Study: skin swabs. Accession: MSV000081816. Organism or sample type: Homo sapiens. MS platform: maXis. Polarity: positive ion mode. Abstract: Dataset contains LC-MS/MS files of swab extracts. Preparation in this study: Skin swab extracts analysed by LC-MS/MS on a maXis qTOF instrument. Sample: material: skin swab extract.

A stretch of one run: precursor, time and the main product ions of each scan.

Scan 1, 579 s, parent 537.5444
282.2783 100
197.0960 43
453.7990 40
416.2036 35
490.8255 35
514.8193 35
368.0872 32
172.8595 32
250.2483 31
98.9832 30

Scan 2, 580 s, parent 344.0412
228.1221 100
302.9636 17
228.7957 4

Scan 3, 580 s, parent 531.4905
127.1536 100
228.1198 75
194.1378 59
331.2104 58
406.7967 53
424.7835 53
82.9474 47
193.0463 46
374.3006 42
229.1274 41

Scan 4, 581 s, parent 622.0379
228.1235 100
477.9899 63
267.9595 60
607.3720 56
619.4429 50
619.6328 37
343.1465 37
419.0787 37
214.1642 34
281.3243 33

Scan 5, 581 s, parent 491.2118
228.1176 100
288.0713 33
286.0760 30
489.4239 25
138.9056 21
98.9797 17
357.8290 17
267.2625 15
371.1657 15
489.0931 15

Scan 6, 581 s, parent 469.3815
469.3763 100
91.0298 31
228.1322 26
467.1939 20
384.0744 20
264.0552 18
451.3743 16
448.0486 15
434.4356 14
337.3207 11

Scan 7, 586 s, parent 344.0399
228.1189 100
123.1152 12
228.1688 11
284.0865 10
342.4107 9
301.1128 6
342.2751 3

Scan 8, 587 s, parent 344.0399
228.1218 100
254.2542 14
315.0557 12
287.2105 11
229.1210 11
215.8646 10
342.1579 10
257.0865 9
342.2754 7
342.1956 7

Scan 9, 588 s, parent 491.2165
286.0857 100
228.1216 84
99.1177 42
333.1838 41
345.9535 35
260.8599 34
306.8058 34
284.9158 29
445.3517 29
286.9581 28

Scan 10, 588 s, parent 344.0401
228.1201 100
175.0381 27
210.1259 25
178.9922 18
261.0737 18
194.0429 16
229.1263 15

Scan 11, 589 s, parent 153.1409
153.1393 100
152.0790 52
153.1186 26
153.0759 23

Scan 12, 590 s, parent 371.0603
228.1186 100
342.1569 28
369.2748 23
356.0550 19
133.0873 18
221.1394 18
323.0524 18
288.0815 17
279.2626 9
371.0651 3

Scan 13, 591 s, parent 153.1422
153.1407 100
135.0959 14

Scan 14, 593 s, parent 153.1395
153.1393 100
152.0820 19
153.1855 10
153.0669 8
153.1052 8

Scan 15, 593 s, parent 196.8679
80.9499 100
151.1074 2

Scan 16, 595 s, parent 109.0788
109.0766 100
80.9480 14

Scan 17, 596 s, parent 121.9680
121.9666 100
103.9577 17
106.1440 1

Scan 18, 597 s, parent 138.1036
138.1035 100
97.0778 8

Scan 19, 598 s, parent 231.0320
171.9938 100
231.0284 27
158.9735 22
162.9973 13
173.9982 12
160.9698 10
172.9999 10
167.9668 10
212.1223 10
201.9644 9

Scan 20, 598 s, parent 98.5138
87.0062 100
82.9980 53
77.9993 31
88.0040 28
97.0072 24
95.0788 8

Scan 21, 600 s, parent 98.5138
87.0048 100
78.0002 41
88.0038 24
84.0001 17
96.0116 15
83.0009 10
81.9378 8
97.0103 8
77.0021 7
84.9486 7

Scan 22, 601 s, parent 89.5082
87.0052 100
82.9974 16
77.9992 16
88.0056 7
82.0024 4
86.0079 3
81.9371 3
78.9977 2

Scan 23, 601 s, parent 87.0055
77.9991 100

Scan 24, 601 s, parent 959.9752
959.9618 100
927.9188 9
316.8951 6
363.9670 6
957.9874 6
870.4965 6
283.9234 6
449.8823 5
903.0119 5
957.8104 5
